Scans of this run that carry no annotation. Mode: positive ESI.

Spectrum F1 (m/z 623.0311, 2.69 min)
#MZ	abundance
623.031	100.00
558.015	27.49
541.008	10.10
540.005	92.58
477.990	35.45
475.992	16.39
455.987	17.30
415.971	14.08
413.976	10.48
393.973	21.90

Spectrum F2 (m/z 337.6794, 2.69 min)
#MZ	abundance
245.133	11.38
244.128	100.00
233.128	51.86
227.103	23.02
198.124	9.42
147.077	56.15
143.119	74.32
136.076	25.07
130.049	20.42
84.044	16.28

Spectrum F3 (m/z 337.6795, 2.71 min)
#MZ	abundance
261.125	26.12
245.133	12.57
244.129	100.00
233.128	37.57
227.104	22.58
147.077	52.34
144.121	13.38
143.119	47.90
136.075	20.21
130.050	27.27

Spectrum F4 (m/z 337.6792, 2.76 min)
#MZ	abundance
261.124	16.96
245.132	15.42
244.129	100.00
233.128	44.26
227.103	20.15
147.076	65.14
143.118	54.83
137.078	6.81
136.076	19.48
130.050	25.71

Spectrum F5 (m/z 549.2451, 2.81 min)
#MZ	abundance
483.186	9.22
369.141	12.07
258.110	9.21
244.130	100.00
241.080	19.13
230.159	10.24
229.154	91.16
211.145	21.67
183.149	17.68
147.076	8.83

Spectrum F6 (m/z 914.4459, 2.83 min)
#MZ	abundance
914.445	100.00
699.336	17.41
698.329	39.11
680.330	5.73
670.336	6.77
586.255	11.59
585.246	10.77
344.180	5.77
330.206	6.38
217.119	5.77

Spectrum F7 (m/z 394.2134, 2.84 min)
#MZ	abundance
394.213	100.00
285.086	23.46
249.166	20.61
175.123	19.59
157.134	17.54
155.083	18.77
136.075	35.91
127.091	23.67
110.070	48.96
84.043	33.46

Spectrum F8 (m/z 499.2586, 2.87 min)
#MZ	abundance
475.208	16.56
474.210	76.56
446.210	8.31
363.178	17.33
346.155	23.05
315.171	14.26
314.170	100.00
296.160	7.92
217.119	84.18
199.105	10.28

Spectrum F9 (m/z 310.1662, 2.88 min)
#MZ	abundance
245.169	23.24
245.129	19.73
244.165	100.00
226.157	16.53
217.132	51.66
147.112	53.91
130.086	28.47
129.101	14.66
104.052	19.57
84.079	19.17

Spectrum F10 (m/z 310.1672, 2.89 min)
#MZ	abundance
300.171	11.14
245.168	17.32
244.165	100.00
226.156	10.51
217.135	52.78
147.113	54.05
130.087	25.98
129.103	26.20
120.080	22.27
104.052	29.79

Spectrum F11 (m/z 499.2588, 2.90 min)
#MZ	abundance
475.213	18.07
474.210	61.72
446.216	13.38
363.178	15.64
346.151	17.33
315.173	12.73
314.170	100.00
296.161	11.55
217.118	85.35
199.107	11.44

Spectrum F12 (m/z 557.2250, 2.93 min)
#MZ	abundance
376.119	8.51
314.167	8.83
283.143	10.41
246.117	8.71
245.112	100.00
244.130	9.32
230.117	13.57
213.123	9.89
201.123	13.85
173.128	34.03

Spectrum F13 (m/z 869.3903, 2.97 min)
#MZ	abundance
671.327	37.30
670.337	30.76
636.308	26.20
635.302	78.03
607.309	29.30
523.231	24.96
522.220	100.00
348.177	22.17
324.153	46.75
296.124	22.12

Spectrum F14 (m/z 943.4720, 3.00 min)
#MZ	abundance
943.479	86.33
732.358	17.26
731.366	34.74
730.364	100.00
709.381	22.60
625.315	12.89
610.318	13.27
496.273	30.00
397.209	25.63
284.125	26.42

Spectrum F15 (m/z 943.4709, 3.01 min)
#MZ	abundance
943.479	91.75
731.369	30.42
730.369	100.00
709.386	27.08
625.325	12.34
610.315	24.91
497.235	14.75
496.279	17.66
397.209	45.17
230.112	45.00

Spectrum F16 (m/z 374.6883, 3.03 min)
#MZ	abundance
245.168	10.33
245.128	11.08
244.166	100.00
233.097	16.27
226.154	15.38
217.134	28.81
185.091	41.06
167.081	69.58
147.112	24.37
129.102	13.33

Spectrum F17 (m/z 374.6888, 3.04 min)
#MZ	abundance
245.169	14.34
245.130	13.04
244.166	100.00
233.097	21.90
226.156	11.58
217.134	36.94
185.092	36.04
167.082	67.68
147.112	36.82
129.102	15.32

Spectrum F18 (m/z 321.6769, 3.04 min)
#MZ	abundance
226.118	77.34
209.093	25.78
198.125	56.30
183.114	43.80
143.119	100.00
120.082	18.31
115.085	65.28
101.068	16.21
86.097	35.33
84.044	18.85

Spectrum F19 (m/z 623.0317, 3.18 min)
#MZ	abundance
623.031	100.00
558.018	30.62
540.005	98.91
477.987	39.37
475.996	17.54
455.988	18.43
415.970	15.57
393.970	18.69
341.182	14.61
244.129	14.20

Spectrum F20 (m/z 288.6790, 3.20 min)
#MZ	abundance
251.149	25.34
224.157	7.54
223.156	49.49
206.129	5.00
179.137	4.79
178.134	40.80
138.063	3.63
116.070	20.42
111.075	6.62
110.071	100.00

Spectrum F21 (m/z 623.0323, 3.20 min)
#MZ	abundance
623.031	100.00
558.017	26.93
540.005	85.81
477.990	31.21
475.992	14.13
455.986	17.23
415.973	11.09
413.980	11.78
393.972	13.20
244.128	9.13

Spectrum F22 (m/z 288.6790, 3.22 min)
#MZ	abundance
251.150	14.88
224.159	5.14
223.156	44.19
206.129	6.33
179.136	5.54
178.133	44.04
116.071	25.39
111.075	5.73
110.071	100.00
86.096	4.91

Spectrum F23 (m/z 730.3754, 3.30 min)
#MZ	abundance
515.295	27.10
514.288	90.92
487.276	23.17
486.262	28.59
316.152	39.16
284.122	46.24
246.113	30.76
245.122	100.00
230.111	28.76
217.135	57.18

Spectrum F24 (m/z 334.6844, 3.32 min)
#MZ	abundance
309.143	10.22
229.155	38.31
212.103	48.34
202.127	13.92
201.124	100.00
195.076	18.80
184.107	18.60
167.081	27.66
156.101	27.25
141.102	16.27

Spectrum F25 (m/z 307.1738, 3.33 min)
#MZ	abundance
301.159	6.25
283.206	8.22
282.146	5.67
229.155	6.09
155.115	12.01
148.021	13.98
146.027	100.00
105.999	6.25
104.999	8.22
100.023	38.65

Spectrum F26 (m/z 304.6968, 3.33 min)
#MZ	abundance
278.167	5.47
277.174	3.62
249.174	4.34
172.023	3.67
151.087	4.03
148.027	5.47
146.026	100.00
136.086	7.59
105.001	8.52
100.021	23.19

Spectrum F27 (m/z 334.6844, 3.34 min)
#MZ	abundance
309.144	14.20
229.155	32.86
212.103	46.58
202.127	15.52
201.123	100.00
195.077	17.33
184.108	28.00
167.082	37.62
156.102	26.76
141.101	17.21

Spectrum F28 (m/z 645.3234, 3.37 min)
#MZ	abundance
428.212	82.32
363.179	42.38
340.132	100.00
331.160	49.17
284.136	43.70
266.128	39.33
245.129	48.73
226.118	54.39
217.135	58.94
183.148	51.07

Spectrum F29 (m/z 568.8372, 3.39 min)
#MZ	abundance
468.246	6.13
339.202	3.87
329.183	2.75
231.116	10.06
230.114	100.00
226.120	5.68
213.088	7.24
133.061	3.06
129.103	2.55

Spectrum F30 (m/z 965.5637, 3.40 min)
#MZ	abundance
965.566	100.00
853.483	6.29
751.436	21.29
734.447	5.26
733.430	5.47
650.379	4.87
428.217	8.23
308.192	3.92
230.115	16.16
211.142	5.95

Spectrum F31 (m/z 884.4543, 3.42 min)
#MZ	abundance
884.450	100.00
711.350	10.36
710.363	33.54
597.279	15.86
517.294	14.21
516.279	24.29
472.224	10.91
341.184	12.65
230.109	22.73
228.111	9.44

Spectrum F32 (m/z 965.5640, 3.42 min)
#MZ	abundance
965.565	100.00
752.434	11.49
751.442	11.16
751.410	10.22
742.378	7.44
732.382	6.55
428.213	6.61
331.171	5.94
230.114	11.33
211.143	12.21

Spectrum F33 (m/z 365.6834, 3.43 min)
#MZ	abundance
245.168	9.97
245.129	8.56
244.165	100.00
226.154	17.31
217.133	45.43
168.084	10.28
167.082	89.99
147.113	31.76
130.085	12.27
129.101	15.83

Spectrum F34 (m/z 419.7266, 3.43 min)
#MZ	abundance
399.202	14.11
365.216	17.70
337.223	37.50
245.127	21.24
230.113	100.00
217.133	34.18
213.090	17.31
183.147	32.25
155.081	40.75
133.060	12.39

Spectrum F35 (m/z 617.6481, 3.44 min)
#MZ	abundance
512.287	13.40
399.207	16.21
341.181	19.53
317.189	15.61
316.186	100.00
244.133	15.94
230.113	12.62
211.147	20.02
183.150	16.30
155.080	11.27

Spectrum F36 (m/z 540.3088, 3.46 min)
#MZ	abundance
537.302	4.86
409.244	6.26
316.185	5.80
308.196	7.67
228.135	15.62
216.142	12.87
215.139	100.00
201.144	6.11
200.140	61.87
155.118	6.56

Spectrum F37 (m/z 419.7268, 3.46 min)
#MZ	abundance
399.202	26.17
365.219	24.19
337.222	53.66
252.133	31.64
245.129	29.52
230.113	100.00
217.133	41.97
213.089	24.45
183.149	34.57
155.083	33.67

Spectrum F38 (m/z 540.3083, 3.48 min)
#MZ	abundance
537.303	6.79
316.189	7.76
308.196	8.51
228.132	17.04
216.143	12.17
215.140	100.00
201.142	8.36
200.139	63.96
183.112	5.88
155.119	6.59

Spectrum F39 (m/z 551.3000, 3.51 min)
#MZ	abundance
437.743	6.96
327.212	12.15
326.207	100.00
248.112	7.71
247.109	10.17
229.153	22.30
215.140	45.65
201.124	10.57
200.140	28.32
183.113	5.82

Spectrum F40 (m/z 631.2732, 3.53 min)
#MZ	abundance
283.144	10.82
258.105	32.86
241.084	32.10
230.105	12.15
229.097	100.00
215.136	9.84
185.078	11.26
184.075	29.44
155.082	15.88
147.076	14.99

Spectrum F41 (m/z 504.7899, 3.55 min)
#MZ	abundance
468.246	11.45
438.270	5.64
339.205	9.86
231.116	6.85
230.113	100.00
229.152	5.44
226.120	17.42
215.138	5.67
213.088	17.36
133.061	4.87

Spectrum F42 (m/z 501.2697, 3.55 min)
#MZ	abundance
292.126	23.86
272.160	33.03
230.115	96.34
215.139	100.00
197.130	27.64
181.096	20.94
169.132	25.15
155.081	23.86
136.076	57.37
127.087	18.77

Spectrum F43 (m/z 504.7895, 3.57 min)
#MZ	abundance
468.246	12.51
339.199	11.15
325.189	6.51
231.116	13.89
230.114	100.00
226.120	12.42
215.141	6.79
213.086	15.09
197.129	8.06
101.071	6.51

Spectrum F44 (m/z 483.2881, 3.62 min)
#MZ	abundance
468.252	8.46
468.186	7.34
308.193	12.05
229.154	17.14
216.142	12.43
215.138	100.00
212.137	12.43
211.142	21.03
183.150	22.83
116.070	10.03

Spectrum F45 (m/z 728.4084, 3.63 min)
#MZ	abundance
728.411	100.00
337.216	9.44
286.140	8.86
263.117	8.21
244.132	17.07
230.109	19.97
229.165	9.88
217.117	12.49
215.139	15.03
126.053	10.31

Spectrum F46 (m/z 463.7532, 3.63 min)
#MZ	abundance
455.266	22.35
342.184	24.94
294.180	9.16
245.116	100.00
227.102	12.09
217.132	13.02
197.129	22.58
181.097	12.04
148.061	12.31
120.080	12.04

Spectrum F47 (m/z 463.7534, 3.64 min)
#MZ	abundance
455.270	9.76
427.271	10.99
358.216	12.70
342.180	13.81
246.119	12.73
245.116	100.00
227.099	9.80
217.134	11.65
197.130	16.52
169.134	14.73

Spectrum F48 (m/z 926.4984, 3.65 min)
#MZ	abundance
926.497	100.00
827.419	21.09
683.406	19.27
682.397	62.70
583.317	9.73
554.341	10.93
373.167	12.05
341.188	12.49
245.114	18.46
230.119	16.50

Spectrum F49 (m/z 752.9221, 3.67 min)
#MZ	abundance
751.365	33.62
654.361	30.64
653.361	96.14
638.352	12.10
636.337	15.20
635.353	27.59
453.244	30.81
316.186	20.09
230.112	14.95
215.138	100.00

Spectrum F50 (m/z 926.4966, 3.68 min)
#MZ	abundance
926.501	100.00
683.397	23.47
682.395	34.23
583.328	20.43
554.338	17.02
455.266	17.30
373.173	16.16
355.159	10.55
244.128	11.79
197.131	13.98

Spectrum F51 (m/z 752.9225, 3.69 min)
#MZ	abundance
751.364	17.21
654.364	32.91
653.361	77.88
638.349	9.38
636.342	13.54
635.348	18.52
453.247	16.24
316.187	12.29
216.141	11.06
215.139	100.00

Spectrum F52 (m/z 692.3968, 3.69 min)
#MZ	abundance
478.265	19.64
421.243	20.45
393.247	31.49
280.166	29.49
272.162	36.91
251.151	17.66
244.130	21.13
229.154	42.26
215.139	100.00
155.081	16.17

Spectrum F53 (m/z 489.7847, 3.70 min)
#MZ	abundance
453.246	32.01
340.165	38.62
327.210	18.70
326.207	74.32
230.157	17.07
230.113	16.11
229.155	100.00
226.117	34.96
201.123	23.00
173.130	44.85

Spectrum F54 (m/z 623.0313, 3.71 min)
#MZ	abundance
623.030	100.00
558.015	25.70
540.006	81.11
477.989	29.95
475.994	20.11
455.987	12.00
393.969	18.37
360.189	15.40
245.129	27.07
217.133	26.40

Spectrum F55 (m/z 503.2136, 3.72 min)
#MZ	abundance
230.105	17.81
229.097	100.00
215.136	7.28
188.071	12.35
185.080	11.22
184.075	79.35
183.151	7.78
183.092	42.75
155.083	7.90
130.065	20.81

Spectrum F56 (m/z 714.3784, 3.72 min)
#MZ	abundance
714.379	100.00
711.401	7.31
615.307	10.78
401.207	6.54
270.174	5.87
229.159	9.25
217.132	5.92
216.142	5.92
215.140	8.73
86.097	6.99

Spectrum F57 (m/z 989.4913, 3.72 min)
#MZ	abundance
989.505	17.22
550.250	16.39
531.298	11.44
530.298	12.47
441.253	17.68
440.250	100.00
428.217	17.74
229.154	22.81
215.119	8.16
212.108	10.35

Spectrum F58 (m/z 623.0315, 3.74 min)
#MZ	abundance
623.031	100.00
558.018	25.63
540.006	81.32
477.988	31.85
475.994	16.52
455.986	13.22
415.974	12.50
393.969	13.54
245.127	23.03
217.134	23.21

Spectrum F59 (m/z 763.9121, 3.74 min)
#MZ	abundance
654.346	14.06
653.362	44.43
638.358	10.06
635.363	9.73
530.297	18.86
245.129	10.60
230.117	9.12
229.154	23.12
216.140	17.72
215.139	100.00

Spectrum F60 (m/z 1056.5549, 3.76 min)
#MZ	abundance
1056.557	100.00
925.464	8.50
844.447	13.73
843.439	37.35
839.431	9.66
838.441	7.21
709.383	13.09
610.305	12.62
530.292	7.27
496.265	10.53

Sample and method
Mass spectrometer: maXis
Run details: time: 12 h; setting: bioreactor
Study: Bile Acid Bioreactor Samples
Tags: Bile Acids
